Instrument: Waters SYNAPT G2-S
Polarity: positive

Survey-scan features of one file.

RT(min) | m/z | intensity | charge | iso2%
12.82 | 395.166 | 5.4e2 | - | -
12.82 | 430.389 | 3.8e2 | - | -
12.82 | 792.671 | 3.8e2 | - | -
12.82 | 700.519 | 3.6e2 | - | -
12.83 | 996.755 | 1.8e3 | 1 | -
12.83 | 523.472 | 7.3e2 | - | -
12.83 | 489.286 | 6.2e2 | - | -
12.83 | 537.487 | 5.7e2 | - | -
12.83 | 691.493 | 5.6e2 | - | -
12.83 | 694.635 | 4.4e2 | - | -
12.83 | 761.601 | 4.2e2 | - | -
12.83 | 789.623 | 4.2e2 | - | -
12.85 | 870.707 | 6.4e2 | - | -
12.85 | 813.639 | 4.4e2 | - | -
12.85 | 905.686 | 4.1e2 | - | -
12.85 | 687.557 | 3.9e2 | - | -
12.85 | 468.961 | 3.7e2 | - | -
12.87 | 539.380 | 6.5e2 | - | -
12.87 | 815.663 | 5.2e2 | - | -
12.87 | 897.720 | 4.4e2 | - | -
12.87 | 920.704 | 3.8e2 | - | -
12.89 | 504.440 | 8.8e2 | - | -
12.89 | 816.601 | 6.0e2 | - | -
12.89 | 883.689 | 4.9e2 | - | -
12.89 | 817.589 | 4.6e2 | - | -
12.89 | 677.476 | 4.2e2 | - | -
12.89 | 896.720 | 3.9e2 | - | -
12.90 | 383.316 | 4.9e3 | 1 | -
12.90 | 1075.836 | 3.7e3 | 1 | 28
12.90 | 1091.811 | 2.6e3 | 1 | 32
12.90 | 686.556 | 9.2e2 | - | -
12.90 | 926.714 | 9.1e2 | 1 | 28
12.90 | 997.757 | 8.4e2 | - | -
12.90 | 600.436 | 8.0e2 | - | -
12.90 | 817.674 | 7.1e2 | - | -
12.90 | 883.711 | 6.2e2 | - | -
12.90 | 834.757 | 5.4e2 | 1 | -
12.90 | 691.508 | 5.4e2 | - | -
12.90 | 869.710 | 5.1e2 | - | -
12.90 | 871.703 | 5.1e2 | - | -
12.90 | 902.812 | 4.8e2 | - | -
12.90 | 797.742 | 4.7e2 | - | -
12.90 | 814.598 | 4.4e2 | - | -
12.93 | 638.607 | 1.6e3 | 1 | -
12.93 | 953.732 | 1.4e3 | - | -
12.93 | 831.680 | 1.1e3 | - | -
12.93 | 836.770 | 1.0e3 | - | -
12.93 | 820.735 | 9.2e2 | 1 | -
12.93 | 327.253 | 8.5e2 | - | -
12.93 | 855.684 | 8.1e2 | - | -
12.93 | 824.773 | 7.6e2 | - | -
12.93 | 794.721 | 7.3e2 | - | -
12.93 | 833.239 | 7.1e2 | - | -
12.93 | 823.762 | 6.8e2 | - | -
12.93 | 897.729 | 6.6e2 | - | -
12.93 | 848.775 | 6.4e2 | - | -
12.93 | 811.757 | 6.1e2 | - | -
12.93 | 761.573 | 4.9e2 | - | -
12.93 | 898.772 | 4.8e2 | - | -
12.93 | 733.510 | 4.7e2 | - | -
12.93 | 872.721 | 4.6e2 | - | -
12.93 | 801.633 | 4.4e2 | - | -
12.93 | 485.302 | 4.4e2 | - | -
12.93 | 862.784 | 4.0e2 | - | -
12.93 | 684.577 | 4.0e2 | - | -
12.93 | 512.414 | 3.9e2 | - | -
12.93 | 783.724 | 3.8e2 | - | -
12.93 | 827.656 | 3.7e2 | - | -
12.93 | 875.790 | 3.7e2 | - | -
12.93 | 717.511 | 3.6e2 | - | -
12.93 | 846.757 | 3.5e2 | - | -
12.95 | 705.504 | 7.8e2 | - | -
12.95 | 803.648 | 6.2e2 | - | -
12.95 | 820.618 | 6.0e2 | 1 | -
12.95 | 811.585 | 5.5e2 | 1 | -
12.95 | 638.482 | 3.9e2 | - | -
12.95 | 874.788 | 3.9e2 | - | -
12.95 | 694.544 | 3.7e2 | - | -
12.97 | 882.688 | 1.1e3 | - | -
12.97 | 830.543 | 8.9e2 | 1 | -
12.97 | 832.241 | 8.8e2 | 1 | 62
12.97 | 801.694 | 4.7e2 | - | -
12.97 | 815.585 | 4.1e2 | - | -
12.97 | 787.586 | 4.0e2 | 1 | 72
12.97 | 973.657 | 3.8e2 | - | -
12.97 | 891.661 | 3.7e2 | - | -
12.97 | 473.308 | 3.7e2 | - | -
12.98 | 952.729 | 2.3e3 | - | -
12.98 | 843.685 | 1.0e3 | - | -
12.98 | 795.605 | 7.8e2 | 1 | -
12.98 | 848.768 | 7.4e2 | - | -
12.98 | 954.741 | 4.7e2 | - | -
12.98 | 621.363 | 4.1e2 | - | -
12.98 | 827.624 | 4.1e2 | - | -
13.00 | 818.605 | 3.7e3 | 1 | 16
13.00 | 908.702 | 2.2e3 | 1 | 19
13.00 | 876.795 | 4.9e2 | - | -
13.00 | 395.169 | 4.4e2 | - | -
13.00 | 815.602 | 4.0e2 | - | -
13.02 | 420.041 | 2.7e3 | - | -
13.02 | 382.996 | 1.4e3 | - | -
13.02 | 345.040 | 1.3e3 | - | -
13.02 | 340.085 | 1.3e3 | - | -
13.02 | 814.574 | 1.3e3 | 1 | -
13.02 | 367.022 | 1.1e3 | - | -
13.02 | 864.674 | 7.7e2 | 1 | -
13.02 | 500.908 | 7.0e2 | - | -
13.02 | 123.044 | 6.8e2 | - | -
13.02 | 361.013 | 6.0e2 | - | -
13.03 | 484.936 | 9.0e2 | - | -
13.03 | 462.953 | 8.6e2 | - | -
13.03 | 446.980 | 6.5e2 | - | -
13.03 | 187.145 | 5.7e2 | - | -
13.03 | 838.648 | 3.7e2 | - | -
13.05 | 131.064 | 5.7e2 | - | -
13.05 | 172.095 | 5.0e2 | - | -
13.05 | 838.664 | 3.7e2 | - | -
13.07 | 255.220 | 5.1e3 | - | -
13.07 | 124.087 | 1.7e3 | - | -
13.07 | 150.113 | 6.5e2 | - | -
13.07 | 194.118 | 6.1e2 | - | -
13.07 | 240.232 | 5.5e2 | - | -
13.07 | 439.193 | 5.3e2 | - | -
13.07 | 423.220 | 4.1e2 | - | -
13.07 | 483.221 | 4.1e2 | - | -
13.07 | 217.105 | 4.0e2 | - | -
13.09 | 207.125 | 5.2e2 | - | -
13.10 | 103.955 | 6.4e2 | - | -
13.12 | 144.992 | 4.2e3 | - | -
13.15 | 1100.656 | 7.4e3 | - | -
13.15 | 1101.843 | 7.1e3 | - | -
13.15 | 1097.603 | 6.9e3 | - | -
13.15 | 1097.544 | 6.8e3 | - | -
13.15 | 1100.541 | 6.8e3 | - | -
13.15 | 1166.392 | 6.6e3 | - | -
13.15 | 982.382 | 6.1e3 | - | -
13.15 | 1097.838 | 5.9e3 | - | -
13.15 | 1098.013 | 5.4e3 | - | -
13.15 | 1039.678 | 5.1e3 | 2 | -
13.15 | 1112.256 | 4.9e3 | - | -
13.15 | 1036.572 | 4.8e3 | 3 | -
13.15 | 933.213 | 4.4e3 | - | -
13.15 | 1050.631 | 4.0e3 | - | -
13.15 | 1166.018 | 3.2e3 | - | -
13.15 | 1039.178 | 2.9e3 | 3 | -
13.15 | 936.213 | 2.8e3 | - | -
13.15 | 1039.247 | 2.8e3 | - | -
13.15 | 933.261 | 2.5e3 | - | -
13.15 | 1099.953 | 2.0e3 | - | -
13.15 | 1040.788 | 2.0e3 | - | -
13.17 | 985.589 | 7.2e3 | - | -
13.17 | 984.959 | 7.2e3 | - | -
13.17 | 1036.627 | 7.2e3 | 3 | -
13.17 | 1039.346 | 6.9e3 | - | -
13.17 | 1039.289 | 6.1e3 | 3 | -
13.17 | 984.696 | 6.1e3 | - | -
13.17 | 982.279 | 6.1e3 | - | -
13.17 | 982.486 | 5.5e3 | - | -
13.17 | 985.488 | 5.4e3 | - | -
13.17 | 1037.014 | 5.0e3 | - | -
13.17 | 1039.732 | 5.0e3 | 3 | -
13.17 | 985.857 | 4.8e3 | - | -
13.17 | 982.219 | 4.7e3 | - | -
13.17 | 982.541 | 4.6e3 | - | -
13.17 | 1098.125 | 4.5e3 | - | -
13.17 | 1050.578 | 4.5e3 | - | -
13.17 | 1050.686 | 3.8e3 | - | -
13.17 | 1112.431 | 3.8e3 | - | -
13.17 | 1037.073 | 3.8e3 | - | -
13.17 | 1050.800 | 3.7e3 | - | -
13.17 | 1040.012 | 3.7e3 | 3 | -
13.17 | 1050.406 | 3.6e3 | 2 | -
13.17 | 1037.124 | 3.6e3 | - | -
13.17 | 1050.740 | 3.4e3 | - | -
13.17 | 985.326 | 3.3e3 | - | -
13.17 | 1038.904 | 3.1e3 | 3 | -
13.17 | 1050.524 | 3.1e3 | - | -
13.17 | 1181.958 | 2.9e3 | - | -
13.17 | 984.490 | 2.5e3 | - | -
13.17 | 1039.120 | 2.4e3 | 3 | -
13.20 | 1169.264 | 6.6e3 | 2 | -
13.20 | 982.433 | 6.2e3 | - | -
13.20 | 1097.485 | 5.3e3 | - | -
13.20 | 1112.316 | 4.8e3 | - | -
13.20 | 1112.142 | 4.0e3 | - | -
13.20 | 935.660 | 3.9e3 | - | -
13.20 | 1101.073 | 3.5e3 | - | -
13.20 | 1101.010 | 3.4e3 | 1 | -
13.20 | 1101.897 | 3.2e3 | - | -
13.20 | 1112.495 | 3.1e3 | - | -
13.20 | 984.541 | 2.0e3 | - | -
13.20 | 1100.927 | 1.7e3 | - | -
13.20 | 984.273 | 1.6e3 | - | -
13.22 | 230.890 | 4.5e3 | - | -
13.23 | 141.959 | 5.4e3 | - | -
13.23 | 246.862 | 4.6e3 | - | -
13.23 | 116.975 | 4.3e3 | - | -
13.23 | 160.965 | 3.2e3 | - | -
13.23 | 244.916 | 1.1e3 | - | -
13.23 | 114.960 | 1.0e3 | - | -
13.27 | 115.979 | 6.4e2 | - | -
13.27 | 141.984 | 4.7e2 | - | -
13.29 | 155.987 | 5.9e2 | - | -
13.30 | 115.965 | 7.3e2 | - | -
13.32 | 277.892 | 5.3e2 | - | -
13.32 | 363.790 | 4.5e2 | - | -
13.32 | 247.892 | 4.1e2 | - | -
13.34 | 275.888 | 3.8e2 | - | -
13.35 | 347.818 | 5.0e2 | - | -
13.35 | 142.967 | 4.1e2 | - | -
13.37 | 137.988 | 1.4e3 | - | -
13.37 | 159.957 | 1.4e3 | - | -
13.37 | 194.118 | 4.1e2 | - | -
13.39 | 209.939 | 5.7e2 | - | -
13.39 | 247.895 | 3.8e2 | - | -
13.39 | 201.888 | 3.7e2 | - | -
13.41 | 392.816 | 5.2e2 | - | -
13.41 | 217.860 | 3.8e2 | - | -
13.41 | 322.889 | 3.7e2 | - | -
13.42 | 116.951 | 4.8e2 | - | -
13.42 | 117.935 | 4.5e2 | - | -
13.44 | 126.972 | 4.9e2 | - | -
13.44 | 158.962 | 4.0e2 | - | -
13.49 | 195.912 | 6.1e2 | - | -
13.49 | 171.149 | 4.3e2 | - | -
13.49 | 112.956 | 4.2e2 | - | -
13.52 | 276.884 | 5.0e2 | - | -
13.55 | 102.013 | 3.8e2 | - | -
13.59 | 130.967 | 4.4e2 | - | -
13.61 | 173.983 | 4.9e2 | - | -
13.61 | 125.987 | 4.6e2 | - | -
13.69 | 130.978 | 4.3e2 | - | -
13.89 | 209.939 | 3.9e2 | - | -
13.96 | 145.031 | 4.3e2 | - | -
14.54 | 171.150 | 3.6e2 | - | -
14.75 | 127.040 | 3.6e2 | - | -
